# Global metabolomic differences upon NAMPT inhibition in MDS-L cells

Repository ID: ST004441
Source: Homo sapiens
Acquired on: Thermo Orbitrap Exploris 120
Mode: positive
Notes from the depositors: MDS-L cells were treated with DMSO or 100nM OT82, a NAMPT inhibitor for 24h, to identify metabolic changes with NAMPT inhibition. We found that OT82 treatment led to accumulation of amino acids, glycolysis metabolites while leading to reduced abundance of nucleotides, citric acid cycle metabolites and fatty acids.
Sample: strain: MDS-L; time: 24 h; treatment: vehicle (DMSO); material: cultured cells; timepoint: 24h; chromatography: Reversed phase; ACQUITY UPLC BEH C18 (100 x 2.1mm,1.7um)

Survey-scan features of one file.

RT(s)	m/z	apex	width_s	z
35	94.045	2.8e6	2	-
36	129.139	5.1e5	3	-
37	272.944	8.1e5	2	1
38	430.914	3.1e7	2	1
38	362.926	2.7e7	2	1
38	498.901	2.1e7	2	1
38	702.864	2.1e7	1	1
38	634.876	2.0e7	2	1
38	566.889	1.9e7	2	1
38	770.851	1.6e7	1	1
38	838.839	1.2e7	1	1
38	906.826	8.0e6	1	1
38	736.858	7.4e6	1	1
38	668.870	7.3e6	1	1
38	804.845	5.4e6	1	-
38	872.832	3.9e6	1	1
38	600.883	3.5e6	1	-
38	940.820	2.7e6	1	1
38	710.851	2.4e6	1	1
38	778.838	2.3e6	1	1
38	744.845	2.3e6	1	1
38	676.857	2.3e6	1	-
38	974.814	2.1e6	1	-
38	514.875	1.9e6	2	1
38	737.359	1.8e6	1	-
38	703.365	1.8e6	1	2
38	812.832	1.8e6	1	1
38	771.353	1.7e6	1	2
38	846.826	1.7e6	1	-
38	582.863	1.7e6	2	-
38	669.372	1.6e6	2	2
38	880.820	1.5e6	1	1
38	650.850	1.5e6	2	-
38	718.838	1.4e6	2	-
38	642.863	1.4e6	1	1
38	873.334	1.3e6	1	1
38	805.347	1.3e6	1	1
38	786.826	1.2e6	1	-
38	839.340	1.2e6	1	2
38	914.813	1.1e6	1	-
38	635.378	1.1e6	2	-
38	854.813	9.3e5	1	1
38	907.328	9.3e5	1	2
38	948.807	8.6e5	1	1
38	601.384	7.4e5	1	-
38	941.322	7.1e5	1	-
38	779.340	6.6e5	1	2
38	922.800	6.4e5	1	-
38	745.346	6.2e5	1	2
38	608.869	6.1e5	1	-
38	711.353	5.3e5	1	2
38	820.819	5.0e5	1	-
38	915.315	4.9e5	1	1
38	365.194	4.7e5	4	-
38	677.359	4.7e5	1	-
38	226.951	1.1e8	2	1
38	90.977	3.8e7	2	1
38	158.964	2.4e7	2	1
38	146.165	1.4e7	3	1
38	294.939	9.3e6	2	1
38	242.925	7.5e6	2	1
38	203.223	6.4e6	3	1
38	425.215	3.9e6	4	1
38	446.888	3.0e6	2	1
38	378.900	2.7e6	2	1
38	310.913	1.3e6	2	-
38	174.938	9.3e5	2	-
38	106.951	4.9e5	2	-
38	300.905	9.5e6	1	-
38	322.887	8.8e6	1	-
38	436.880	8.4e6	1	-
38	254.899	5.2e6	1	-
38	368.892	4.9e6	1	-
38	784.825	1.7e6	1	-
38	316.879	1.0e6	1	-
39	164.930	2.5e7	7	-
39	232.917	9.5e6	1	-
39	488.873	3.9e6	1	-
39	284.889	1.4e6	1	-
39	248.891	7.8e5	1	-
39	262.907	7.7e5	1	-
39	186.912	7.2e5	1	-
39	278.923	6.5e5	1	-
39	216.923	3.7e7	1	1
39	352.898	5.9e6	1	-
39	420.885	5.0e6	1	-
39	410.856	4.5e6	1	-
39	342.869	3.9e6	1	-
39	232.897	3.2e6	1	-
39	312.858	2.6e6	1	-
39	344.866	2.5e6	1	-
39	290.876	2.4e6	1	-
39	468.815	2.3e6	1	-
39	470.812	2.0e6	1	-
39	284.910	1.9e6	1	-
39	244.871	1.9e6	1	-
39	354.895	1.9e6	1	-
39	416.822	1.4e6	1	-
39	234.894	1.2e6	1	-
39	129.139	1.0e6	3	-
